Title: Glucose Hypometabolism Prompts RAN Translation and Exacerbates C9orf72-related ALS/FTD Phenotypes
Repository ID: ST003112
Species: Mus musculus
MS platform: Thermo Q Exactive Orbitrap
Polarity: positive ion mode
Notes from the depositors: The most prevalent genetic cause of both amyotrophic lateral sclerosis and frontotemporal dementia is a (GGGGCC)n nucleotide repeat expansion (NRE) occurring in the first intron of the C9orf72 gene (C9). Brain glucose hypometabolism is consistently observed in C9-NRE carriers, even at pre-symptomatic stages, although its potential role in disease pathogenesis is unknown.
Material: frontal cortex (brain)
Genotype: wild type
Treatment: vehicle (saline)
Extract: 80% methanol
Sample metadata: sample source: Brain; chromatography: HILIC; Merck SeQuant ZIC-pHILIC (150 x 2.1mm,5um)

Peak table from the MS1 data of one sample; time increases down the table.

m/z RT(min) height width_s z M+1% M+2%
300.114 8.12 3.9e5 11 - - -
327.157 8.12 3.1e5 10 - - -
231.133 8.12 2.6e5 10 - - -
163.053 8.12 1.9e5 29 - - -
137.070 8.12 1.7e5 23 - - -
160.034 8.12 1.6e5 13 - - -
205.117 8.12 1.2e5 12 - - -
221.016 8.12 9.4e4 11 - - -
184.096 8.12 8.1e4 20 - - -
160.116 8.12 7.3e4 13 - - -
271.052 8.12 5.9e4 16 - - -
575.245 8.12 5.0e4 10 - - -
216.160 8.12 4.2e4 60 - - -
74.778 8.12 3.8e4 10 - - -
364.133 8.12 3.5e4 6 - - -
135.055 8.12 3.4e4 64 - - -
187.180 8.12 3.2e4 68 - - -
322.053 8.14 3.4e5 16 1 9 10
217.154 8.14 3.0e5 10 1 11 -
347.106 8.14 1.4e5 14 - - -
328.061 8.14 1.3e5 14 - - -
582.208 8.14 1.2e5 8 - - -
289.135 8.14 9.2e4 14 - - -
510.205 8.14 8.4e4 8 - - -
198.025 8.14 7.9e4 12 - - -
138.054 8.14 7.3e4 13 - - -
168.076 8.14 6.6e4 12 - - -
171.089 8.14 6.2e4 13 - - -
375.103 8.14 5.6e4 13 - - -
249.071 8.14 5.4e4 13 - - -
307.146 8.14 5.4e4 11 - - -
194.047 8.14 5.3e4 11 - - -
335.188 8.14 5.3e4 7 - - -
139.017 8.14 5.3e4 8 - - -
212.148 8.14 4.1e4 12 - - -
213.159 8.14 3.3e4 6 - - -
165.050 8.16 4.3e5 161 - - -
158.092 8.16 1.7e5 12 - - -
113.071 8.16 1.6e5 26 - - -
334.159 8.16 1.3e5 10 - - -
116.078 8.16 1.1e5 12 - - -
128.070 8.16 9.4e4 94 - - -
160.107 8.16 7.0e4 12 - - -
560.225 8.16 4.8e4 5 - - -
192.074 8.16 4.5e4 14 - - -
134.081 8.16 3.8e4 30 - - -
385.218 8.16 3.1e4 10 - - -
362.158 8.16 2.9e4 8 - - -
88.075 8.18 5.1e5 16 - - -
182.084 8.18 1.3e5 16 - - -
242.149 8.18 9.3e4 13 - - -
342.151 8.18 8.8e4 12 - - -
589.169 8.18 4.5e4 10 - - -
104.077 8.18 4.2e4 8 - - -
173.091 8.18 4.1e4 73 - - -
329.128 8.20 2.7e5 14 1 12 -
104.118 8.20 9.6e4 10 - - -
149.117 8.20 7.6e4 16 - - -
129.065 8.20 6.4e4 71 - - -
104.134 8.20 6.3e4 11 - - -
104.092 8.20 5.4e4 8 - - -
184.060 8.20 4.6e4 13 - - -
152.081 8.20 4.0e4 26 - - -
166.051 8.22 5.1e4 14 - - -
393.167 8.22 4.0e4 11 - - -
228.231 8.22 3.0e4 16 - - -
200.026 8.22 2.8e4 13 - - -
214.144 8.22 2.7e4 11 - - -
105.104 8.24 4.7e5 14 - - -
688.153 8.24 2.8e5 13 1 31 6
206.077 8.24 2.2e5 149 1 16 19
164.091 8.24 9.8e4 14 - - -
104.078 8.24 7.6e4 14 - - -
710.135 8.24 7.2e4 10 - - -
257.052 8.24 5.2e4 11 - - -
263.060 8.24 4.9e4 11 - - -
196.003 8.24 3.2e4 63 - - -
106.971 8.24 2.7e4 13 - - -
359.102 8.26 1.5e5 14 - - -
225.071 8.26 7.3e4 77 - - -
109.076 8.26 5.7e4 19 - - -
165.136 8.26 3.8e4 12 - - -
242.052 8.26 3.6e4 12 - - -
228.083 8.28 6.0e4 11 - - -
190.143 8.30 5.6e5 12 - - -
147.117 8.30 2.5e5 16 - - -
139.017 8.30 5.3e4 13 - - -
226.090 8.30 4.9e4 17 - - -
126.066 8.30 3.1e4 18 - - -
158.081 8.30 2.9e4 17 - - -
119.060 8.30 2.9e4 17 - - -
161.091 8.32 7.9e4 12 - - -
274.091 8.32 7.0e4 11 - - -
292.101 8.32 6.3e4 13 - - -
369.136 8.32 3.5e4 10 - - -
348.027 8.32 2.6e4 8 - - -
324.127 8.34 1.3e5 14 - - -
493.231 8.34 5.7e4 12 - - -
347.154 8.34 5.0e4 7 - - -
180.044 8.34 4.4e4 19 - - -
